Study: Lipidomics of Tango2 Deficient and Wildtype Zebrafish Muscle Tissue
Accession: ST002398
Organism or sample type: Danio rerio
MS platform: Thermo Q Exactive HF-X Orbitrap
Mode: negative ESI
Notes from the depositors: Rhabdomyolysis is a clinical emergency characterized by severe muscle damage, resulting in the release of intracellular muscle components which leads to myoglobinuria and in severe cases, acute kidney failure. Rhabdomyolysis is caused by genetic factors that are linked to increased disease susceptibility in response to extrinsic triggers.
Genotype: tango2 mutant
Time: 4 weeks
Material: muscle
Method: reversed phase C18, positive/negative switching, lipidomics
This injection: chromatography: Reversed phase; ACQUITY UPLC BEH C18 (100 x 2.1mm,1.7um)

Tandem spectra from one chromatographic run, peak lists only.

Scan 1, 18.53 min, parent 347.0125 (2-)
#Product m/z	abundance
57.791	25
60.946	73
69.654	26
85.027	30
118.325	24
156.348	24
222.906	27
259.018	33
286.993	72
306.997	95
327.007	276
345.015	30
347.012	999

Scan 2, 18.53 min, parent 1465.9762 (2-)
#Product m/z	abundance
112.389	270
165.684	334
198.395	320
238.631	346
709.067	999
1264.194	359

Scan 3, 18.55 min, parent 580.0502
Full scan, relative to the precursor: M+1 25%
#Product m/z	abundance
78.004	7
85.113	7
193.940	8
367.035	99
491.048	21
559.036	19
560.045	14
580.050	999

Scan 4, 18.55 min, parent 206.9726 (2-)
#Product m/z	abundance
75.002	60
99.925	28
118.992	476
125.872	175
126.873	20
127.869	275
157.863	46
159.860	77
162.839	113
162.982	999
163.846	111
164.895	97
166.992	25
174.860	105
186.999	24
206.971	258
219.074	41

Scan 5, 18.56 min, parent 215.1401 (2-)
#Product m/z	abundance
60.588	20
61.987	21
122.894	42
125.872	999
126.880	76
128.995	28
157.863	309
166.992	37
170.870	38
182.859	168
186.898	27
194.988	83
197.118	27
219.076	58

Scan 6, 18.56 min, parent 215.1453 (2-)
#Product m/z	abundance
60.589	22
61.987	31
80.915	20
122.893	48
125.872	999
126.880	74
157.863	309
159.043	22
166.992	54
170.870	51
182.858	171
186.897	22
194.988	98
195.005	22
219.068	64

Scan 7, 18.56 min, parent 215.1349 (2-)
#Product m/z	abundance
61.987	29
80.916	24
122.894	42
125.872	999
126.880	72
157.863	305
159.042	21
166.992	44
170.871	35
182.860	152
186.898	20
194.987	72
195.007	22
219.056	53

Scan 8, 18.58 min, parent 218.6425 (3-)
#Product m/z	abundance
60.658	55
61.987	120
90.805	30
111.931	33
125.022	34
127.870	999
128.869	60
133.974	34
142.897	47
152.050	45
158.892	97
159.859	267
170.986	41
172.883	123
174.990	284
175.039	62
178.992	48
181.897	79
198.982	82
199.000	94
307.243	34

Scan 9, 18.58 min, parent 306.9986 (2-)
#Product m/z	abundance
60.656	46
61.467	24
75.696	22
76.522	29
83.382	24
83.904	24
83.910	28
97.713	26
166.008	24
167.427	23
186.451	21
197.433	25
214.927	45
217.254	183
266.989	83
278.945	26
286.993	249
307.000	999

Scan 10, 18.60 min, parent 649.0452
#Product m/z	abundance
60.941	33
69.955	12
109.119	13
135.968	12
208.771	13
213.014	24
347.011	13
367.020	21
387.025	29
413.674	13
434.031	17
435.023	195
463.344	16
551.370	13
580.052	21
629.035	36
649.046	999

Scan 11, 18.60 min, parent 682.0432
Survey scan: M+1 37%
#Product m/z	abundance
143.011	222
213.014	410
215.904	481
229.008	85
292.021	43
453.033	999
453.106	48
650.048	57
682.043	555

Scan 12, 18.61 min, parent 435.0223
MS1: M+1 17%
#Product m/z	abundance
60.925	7
60.928	8
152.995	23
215.042	15
215.068	62
327.006	23
347.013	26
395.008	11
415.014	20
435.023	999
